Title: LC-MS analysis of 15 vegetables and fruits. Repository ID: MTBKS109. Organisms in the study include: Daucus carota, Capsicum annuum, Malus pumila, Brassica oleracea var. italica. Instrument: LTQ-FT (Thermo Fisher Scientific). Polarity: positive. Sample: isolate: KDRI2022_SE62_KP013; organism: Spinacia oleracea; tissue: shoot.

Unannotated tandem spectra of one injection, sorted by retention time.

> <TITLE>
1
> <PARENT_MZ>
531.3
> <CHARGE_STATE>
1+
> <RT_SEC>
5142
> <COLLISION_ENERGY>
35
m/z|интенсивность
245.7|1333
282.1|4348
303.5|1365
337.4|5889
385.1|1220
470.5|1229
474.3|1174
487.6|1448
499.2|2791
513.2|10000
$$$$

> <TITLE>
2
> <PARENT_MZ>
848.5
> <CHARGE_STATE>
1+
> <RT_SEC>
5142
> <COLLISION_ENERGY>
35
m/z|интенсивность
335.4|2040
489.3|8662
507.3|1232
585.3|948
632.1|931
633.4|10000
668.6|979
719.6|1056
813.1|1912
830.2|1359
$$$$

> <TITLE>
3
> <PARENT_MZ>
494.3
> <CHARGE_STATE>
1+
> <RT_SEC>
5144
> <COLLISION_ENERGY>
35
m/z|интенсивность
184.0|2377
339.3|156
476.4|10000
$$$$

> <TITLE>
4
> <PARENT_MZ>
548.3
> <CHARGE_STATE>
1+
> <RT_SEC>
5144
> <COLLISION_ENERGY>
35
m/z|интенсивность
245.2|934
263.3|1801
337.3|3364
355.1|7324
400.3|181
495.2|1335
512.7|1571
513.3|10000
530.6|789
531.4|308
$$$$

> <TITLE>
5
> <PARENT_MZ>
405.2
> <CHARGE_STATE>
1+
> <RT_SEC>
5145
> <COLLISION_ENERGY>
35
m/z|интенсивность
155.0|314
205.2|336
215.2|1991
229.1|269
233.1|2571
289.2|267
307.2|1909
351.3|335
369.3|944
387.1|10000
$$$$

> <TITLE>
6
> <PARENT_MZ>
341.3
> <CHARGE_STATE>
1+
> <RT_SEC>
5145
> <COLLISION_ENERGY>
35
m/z|интенсивность
145.0|1359
163.1|1702
165.1|939
209.1|1361
221.0|6636
263.1|2930
287.2|1573
307.2|1229
324.4|1881
325.3|10000
$$$$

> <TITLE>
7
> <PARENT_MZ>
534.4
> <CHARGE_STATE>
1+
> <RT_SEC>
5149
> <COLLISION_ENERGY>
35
m/z|интенсивность
184.1|1016
226.1|797
254.0|709
282.4|916
355.4|1154
359.1|10000
493.5|942
503.4|1455
506.2|946
516.5|2198
$$$$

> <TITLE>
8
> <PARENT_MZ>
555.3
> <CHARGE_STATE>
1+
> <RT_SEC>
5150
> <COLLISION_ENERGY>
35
m/z|интенсивность
266.7|1548
309.1|1530
343.1|1466
378.2|2698
423.5|1602
520.3|1970
521.4|2463
536.3|2145
537.3|10000
538.4|2546
$$$$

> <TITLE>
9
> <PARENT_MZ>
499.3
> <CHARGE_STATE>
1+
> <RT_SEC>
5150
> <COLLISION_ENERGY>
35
m/z|интенсивность
245.2|1455
263.2|1087
305.2|869
337.3|10000
343.3|832
353.3|1929
371.3|3071
445.4|3784
463.4|2761
481.3|5684
$$$$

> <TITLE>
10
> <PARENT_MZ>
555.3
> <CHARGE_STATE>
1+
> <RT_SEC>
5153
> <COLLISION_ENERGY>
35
m/z|интенсивность
417.2|5107
445.5|4065
462.3|2712
487.3|2915
509.3|4861
522.9|2668
523.8|4033
536.3|4807
537.2|10000
538.8|3428
$$$$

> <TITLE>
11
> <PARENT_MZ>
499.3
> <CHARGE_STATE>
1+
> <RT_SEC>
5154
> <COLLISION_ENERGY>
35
m/z|интенсивность
245.3|1594
263.2|2463
337.3|10000
353.3|1843
371.3|2295
389.3|1237
407.2|1370
445.4|3884
463.3|3477
481.3|5493
$$$$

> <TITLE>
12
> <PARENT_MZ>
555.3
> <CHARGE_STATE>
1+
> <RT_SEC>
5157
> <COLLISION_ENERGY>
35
m/z|интенсивность
237.0|3677
249.1|3635
311.1|2356
409.1|2534
435.2|2354
510.9|2241
518.5|3137
522.9|2578
536.4|8550
537.4|10000
$$$$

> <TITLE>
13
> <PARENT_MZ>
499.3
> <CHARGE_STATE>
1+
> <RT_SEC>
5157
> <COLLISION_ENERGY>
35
m/z|интенсивность
263.2|1350
321.3|783
337.3|10000
353.3|1216
371.4|2476
389.4|1058
407.2|1190
445.4|3230
463.3|3103
481.3|6084
$$$$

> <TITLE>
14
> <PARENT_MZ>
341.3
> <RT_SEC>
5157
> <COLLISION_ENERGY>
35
m/z|интенсивность
109.0|300
121.0|732
134.9|965
149.1|337
231.1|647
245.1|269
247.2|1010
299.2|325
305.3|377
323.2|10000
$$$$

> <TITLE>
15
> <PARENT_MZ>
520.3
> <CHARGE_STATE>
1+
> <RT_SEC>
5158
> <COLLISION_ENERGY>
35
m/z|интенсивность
184.0|3545
270.2|102
345.1|3560
443.2|108
475.2|103
502.3|10000
$$$$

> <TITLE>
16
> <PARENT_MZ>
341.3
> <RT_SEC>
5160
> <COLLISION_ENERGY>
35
m/z|интенсивность
121.0|587
135.0|579
149.1|296
173.0|257
231.1|498
245.2|284
247.3|965
299.2|329
305.2|247
323.2|10000
$$$$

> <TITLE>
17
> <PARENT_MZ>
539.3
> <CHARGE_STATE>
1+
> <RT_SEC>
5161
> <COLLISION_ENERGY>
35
m/z|интенсивность
203.1|6016
259.1|10000
281.6|1133
307.1|1252
377.2|3179
465.6|1912
477.3|2435
521.5|4619
522.4|2405
530.3|1177
$$$$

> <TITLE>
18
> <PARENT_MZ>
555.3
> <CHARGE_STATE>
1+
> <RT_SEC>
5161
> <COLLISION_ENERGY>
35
m/z|интенсивность
310.9|2881
323.0|4148
394.3|4551
497.1|3574
500.2|3511
507.2|2313
537.3|9341
538.2|10000
538.9|2507
539.6|2329
$$$$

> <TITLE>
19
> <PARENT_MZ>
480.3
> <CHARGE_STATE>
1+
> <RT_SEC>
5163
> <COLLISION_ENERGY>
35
m/z|интенсивность
278.0|141
308.2|180
339.4|7500
419.2|709
438.2|131
462.2|10000
$$$$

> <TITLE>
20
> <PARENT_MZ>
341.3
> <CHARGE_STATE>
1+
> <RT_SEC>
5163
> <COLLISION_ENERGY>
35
m/z|интенсивность
121.0|555
135.1|685
149.0|273
231.0|282
245.1|420
247.3|841
299.2|245
305.2|400
313.1|267
323.2|10000
$$$$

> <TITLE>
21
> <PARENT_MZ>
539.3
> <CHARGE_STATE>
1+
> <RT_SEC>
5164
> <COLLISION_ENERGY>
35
m/z|интенсивность
203.0|6978
259.1|5933
295.0|2205
333.4|1677
349.3|1868
377.4|7764
475.5|2964
479.5|2067
503.3|1901
521.2|10000
$$$$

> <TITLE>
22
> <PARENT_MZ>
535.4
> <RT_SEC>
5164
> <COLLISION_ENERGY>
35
m/z|интенсивность
281.3|341
283.5|381
338.5|522
356.3|376
359.1|10000
360.2|516
367.4|357
475.4|438
500.4|1083
517.3|1619
$$$$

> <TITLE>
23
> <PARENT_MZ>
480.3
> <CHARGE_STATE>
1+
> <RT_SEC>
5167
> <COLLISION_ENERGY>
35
m/z|интенсивность
265.2|234
308.3|116
339.4|7759
419.3|552
462.2|10000
$$$$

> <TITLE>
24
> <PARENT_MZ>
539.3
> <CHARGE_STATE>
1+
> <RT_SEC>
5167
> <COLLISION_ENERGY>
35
m/z|интенсивность
203.1|6675
259.1|6211
279.2|3940
351.3|3350
377.2|8975
451.2|4912
465.3|4807
481.4|3594
490.6|4539
521.4|10000
$$$$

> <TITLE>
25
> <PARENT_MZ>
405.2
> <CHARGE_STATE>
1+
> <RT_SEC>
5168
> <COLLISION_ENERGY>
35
m/z|интенсивность
155.0|928
205.3|527
215.2|2139
233.2|2556
307.3|2576
317.3|479
341.3|858
369.3|919
386.7|2341
387.3|10000
$$$$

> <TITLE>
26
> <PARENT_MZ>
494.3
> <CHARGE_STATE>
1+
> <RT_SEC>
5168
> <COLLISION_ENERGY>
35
m/z|интенсивность
184.0|2795
314.0|109
356.9|230
404.1|107
406.0|120
413.2|144
415.4|103
476.4|10000
$$$$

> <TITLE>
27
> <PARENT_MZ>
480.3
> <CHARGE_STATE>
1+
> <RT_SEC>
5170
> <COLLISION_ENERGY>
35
m/z|интенсивность
265.4|137
308.3|186
339.3|8018
419.2|547
462.2|10000
$$$$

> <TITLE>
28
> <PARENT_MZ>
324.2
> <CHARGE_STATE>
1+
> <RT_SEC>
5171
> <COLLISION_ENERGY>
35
m/z|интенсивность
212.1|329
261.2|131
262.2|129
268.1|10000
306.3|133
$$$$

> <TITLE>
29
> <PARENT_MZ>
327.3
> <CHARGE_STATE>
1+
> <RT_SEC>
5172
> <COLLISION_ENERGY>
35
m/z|интенсивность
110.9|302
129.0|414
214.1|410
226.9|302
228.1|434
250.2|690
282.1|740
292.2|331
310.3|10000
314.0|1212
$$$$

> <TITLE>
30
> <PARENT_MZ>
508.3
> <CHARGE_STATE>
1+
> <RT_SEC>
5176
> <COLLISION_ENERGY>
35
m/z|интенсивность
184.0|2358
388.6|452
389.6|293
415.4|110
429.3|124
480.2|182
490.4|10000
$$$$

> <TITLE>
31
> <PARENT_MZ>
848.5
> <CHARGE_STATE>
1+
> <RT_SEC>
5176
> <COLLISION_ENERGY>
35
m/z|интенсивность
445.4|817
471.4|1323
489.3|10000
493.7|862
507.5|898
633.4|2137
654.3|833
784.4|809
817.4|1407
830.5|3013
$$$$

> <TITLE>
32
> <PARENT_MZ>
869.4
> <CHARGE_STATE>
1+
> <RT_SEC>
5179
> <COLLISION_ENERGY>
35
m/z|интенсивность
421.5|809
533.4|1461
557.6|1628
591.2|10000
605.4|806
626.6|896
649.3|1759
697.2|6387
750.7|941
851.1|2095
$$$$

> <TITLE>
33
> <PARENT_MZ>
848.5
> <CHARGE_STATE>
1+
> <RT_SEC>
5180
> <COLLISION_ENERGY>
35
m/z|интенсивность
335.3|2563
471.5|2107
489.4|10000
507.4|2399
537.5|2257
633.4|2961
651.3|2620
786.2|3066
812.0|3293
830.3|2578
$$$$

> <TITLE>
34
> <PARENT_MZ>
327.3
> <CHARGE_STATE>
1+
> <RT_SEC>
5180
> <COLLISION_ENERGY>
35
m/z|интенсивность
111.0|284
186.1|236
213.4|275
214.1|465
228.2|414
250.2|680
282.2|505
292.3|502
310.2|10000
314.1|1144
$$$$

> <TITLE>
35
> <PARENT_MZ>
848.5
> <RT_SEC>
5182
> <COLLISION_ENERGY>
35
m/z|интенсивность
379.4|1519
489.3|10000
507.3|2197
584.6|1049
633.4|2893
646.3|1346
787.6|2598
803.7|1245
804.4|1076
830.2|3804
$$$$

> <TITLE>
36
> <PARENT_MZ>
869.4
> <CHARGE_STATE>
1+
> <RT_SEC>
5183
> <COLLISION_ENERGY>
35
m/z|интенсивность
358.4|1205
401.3|811
591.2|10000
627.5|1326
642.3|862
653.5|1054
682.3|1410
697.3|6216
809.6|864
823.3|1114
$$$$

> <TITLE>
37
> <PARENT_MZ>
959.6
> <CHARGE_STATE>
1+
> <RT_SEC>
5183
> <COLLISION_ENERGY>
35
m/z|интенсивность
339.3|2207
462.0|1984
480.3|10000
653.3|5029
654.3|2140
779.8|1354
825.4|1400
923.4|1691
938.1|2054
941.5|995
$$$$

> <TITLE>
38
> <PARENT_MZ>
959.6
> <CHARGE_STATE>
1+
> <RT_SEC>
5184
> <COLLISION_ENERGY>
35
m/z|интенсивность
339.4|2413
477.6|984
480.2|10000
653.5|1046
654.5|1001
676.9|1218
733.3|1370
771.2|984
925.3|1147
941.2|2249
$$$$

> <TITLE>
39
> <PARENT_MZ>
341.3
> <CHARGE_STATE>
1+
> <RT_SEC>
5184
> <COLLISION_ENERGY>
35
m/z|интенсивность
121.0|541
134.9|638
149.1|246
186.9|231
231.1|237
245.2|378
247.1|703
299.2|290
305.2|290
323.3|10000
$$$$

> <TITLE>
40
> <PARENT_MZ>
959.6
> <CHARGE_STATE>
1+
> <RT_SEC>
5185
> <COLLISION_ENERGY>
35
m/z|интенсивность
339.2|4700
340.2|3579
462.2|1586
480.2|10000
481.2|4229
655.4|3350
860.6|1459
899.3|1505
924.5|2223
942.0|1617
$$$$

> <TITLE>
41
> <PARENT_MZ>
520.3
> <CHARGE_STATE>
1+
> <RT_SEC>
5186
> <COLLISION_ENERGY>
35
m/z|интенсивность
184.0|4448
311.3|102
345.1|5908
366.5|113
462.5|107
475.2|203
477.3|225
502.3|10000
503.3|116
511.4|135
$$$$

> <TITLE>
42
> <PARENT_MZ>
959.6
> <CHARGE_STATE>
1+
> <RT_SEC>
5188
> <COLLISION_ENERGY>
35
m/z|интенсивность
339.4|2461
444.4|286
462.0|2079
480.3|10000
495.2|257
505.2|478
653.4|2351
721.5|729
898.4|710
941.5|1620
$$$$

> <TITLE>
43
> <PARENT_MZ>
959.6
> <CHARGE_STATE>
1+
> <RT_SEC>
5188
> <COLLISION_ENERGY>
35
m/z|интенсивность
339.4|1536
340.5|1176
480.1|10000
481.2|8735
612.2|1768
653.4|1962
654.4|1719
941.7|1359
942.6|1225
943.6|1087
$$$$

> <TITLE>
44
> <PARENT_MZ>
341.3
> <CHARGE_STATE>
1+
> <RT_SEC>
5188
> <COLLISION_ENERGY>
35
m/z|интенсивность
109.0|337
120.9|457
135.0|672
149.0|241
157.0|228
245.2|331
247.3|674
299.3|312
305.1|296
323.2|10000
$$$$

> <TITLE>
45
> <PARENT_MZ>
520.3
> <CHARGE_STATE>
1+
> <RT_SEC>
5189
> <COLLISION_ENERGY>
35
m/z|интенсивность
184.0|3962
240.3|103
285.0|111
335.3|132
345.0|5674
432.4|123
459.2|221
471.7|126
477.0|334
502.3|10000
$$$$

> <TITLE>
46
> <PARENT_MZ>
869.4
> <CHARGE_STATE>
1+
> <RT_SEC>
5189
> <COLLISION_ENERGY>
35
m/z|интенсивность
337.4|1755
467.2|1669
550.6|1381
590.4|1338
591.2|10000
697.3|5024
707.3|2405
808.7|1710
837.0|2886
851.7|2081
$$$$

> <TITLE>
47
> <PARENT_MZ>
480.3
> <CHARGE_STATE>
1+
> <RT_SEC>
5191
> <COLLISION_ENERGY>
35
m/z|интенсивность
308.3|268
339.3|7036
419.2|736
462.2|10000
$$$$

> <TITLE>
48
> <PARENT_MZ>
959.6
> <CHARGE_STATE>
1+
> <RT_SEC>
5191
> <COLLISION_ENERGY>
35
m/z|интенсивность
340.3|2372
462.1|1687
480.2|8755
481.2|10000
510.1|700
653.4|646
710.2|690
898.4|1289
901.6|790
910.7|1992
$$$$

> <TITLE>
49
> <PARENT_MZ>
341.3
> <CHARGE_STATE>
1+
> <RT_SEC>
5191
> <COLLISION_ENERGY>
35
m/z|интенсивность
144.9|1124
163.0|1477
203.2|947
209.1|1209
221.1|5923
263.1|2385
287.2|1565
307.3|1247
324.5|1511
325.2|10000
$$$$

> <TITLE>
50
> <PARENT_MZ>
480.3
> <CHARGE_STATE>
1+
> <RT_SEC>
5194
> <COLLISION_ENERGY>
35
m/z|интенсивность
265.2|127
308.3|229
339.4|7563
419.2|807
462.1|10000
$$$$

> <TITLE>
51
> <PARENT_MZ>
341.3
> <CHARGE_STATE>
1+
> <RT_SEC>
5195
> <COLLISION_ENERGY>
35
m/z|интенсивность
144.9|1554
163.1|2174
203.1|941
209.0|1087
221.1|6201
263.2|3032
269.1|1011
287.1|1274
307.2|1051
325.1|10000
$$$$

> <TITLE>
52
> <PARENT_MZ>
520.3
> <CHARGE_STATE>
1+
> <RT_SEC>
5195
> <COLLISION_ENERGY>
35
m/z|интенсивность
184.0|3750
215.0|167
255.0|109
345.2|6387
348.5|352
400.2|121
459.3|350
477.1|298
502.3|10000
$$$$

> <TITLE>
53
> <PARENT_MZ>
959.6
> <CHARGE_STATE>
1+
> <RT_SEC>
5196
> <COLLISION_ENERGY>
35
m/z|интенсивность
340.4|4773
475.2|4004
480.0|4346
481.0|6655
482.2|10000
654.8|6216
669.4|5640
699.1|3425
733.3|4006
900.4|5781
$$$$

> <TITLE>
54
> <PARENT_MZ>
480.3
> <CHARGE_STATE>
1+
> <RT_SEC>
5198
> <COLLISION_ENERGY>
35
m/z|интенсивность
265.2|208
308.5|190
339.3|7549
419.2|748
462.2|10000
$$$$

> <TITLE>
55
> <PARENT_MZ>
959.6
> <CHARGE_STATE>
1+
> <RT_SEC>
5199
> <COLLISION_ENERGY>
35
m/z|интенсивность
480.2|7300
481.2|9731
505.6|10000
591.4|9155
651.5|7246
669.6|6484
681.2|7422
805.9|8037
817.5|9282
943.2|8452
$$$$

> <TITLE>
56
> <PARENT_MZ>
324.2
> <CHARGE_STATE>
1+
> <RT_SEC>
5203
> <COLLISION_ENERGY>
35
m/z|интенсивность
212.1|290
268.1|10000
306.3|111
$$$$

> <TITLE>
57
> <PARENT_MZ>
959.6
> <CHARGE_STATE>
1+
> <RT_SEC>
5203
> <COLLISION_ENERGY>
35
m/z|интенсивность
339.3|2559
340.6|4316
480.4|7998
481.2|10000
528.5|4651
576.9|2654
681.1|4880
843.3|4646
899.7|5605
943.2|7666
$$$$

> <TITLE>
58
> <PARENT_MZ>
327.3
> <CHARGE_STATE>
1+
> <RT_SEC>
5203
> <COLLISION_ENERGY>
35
m/z|интенсивность
97.0|276
142.9|300
200.1|322
214.1|348
228.1|531
250.2|719
282.1|436
292.3|603
310.2|10000
314.1|816
$$$$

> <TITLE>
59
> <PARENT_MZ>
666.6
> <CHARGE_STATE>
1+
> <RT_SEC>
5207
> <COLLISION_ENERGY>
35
m/z|интенсивность
418.2|1329
437.4|1078
568.5|1433
573.0|2046
587.4|1526
610.4|2246
617.1|2479
647.9|1666
648.5|10000
649.4|1454
$$$$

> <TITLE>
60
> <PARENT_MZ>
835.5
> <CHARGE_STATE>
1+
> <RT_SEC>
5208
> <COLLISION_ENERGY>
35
m/z|интенсивность
519.5|7588
555.3|2258
557.3|7920
585.4|5254
664.4|4683
702.8|4905
737.6|2590
780.6|2524
816.5|6938
817.6|10000
$$$$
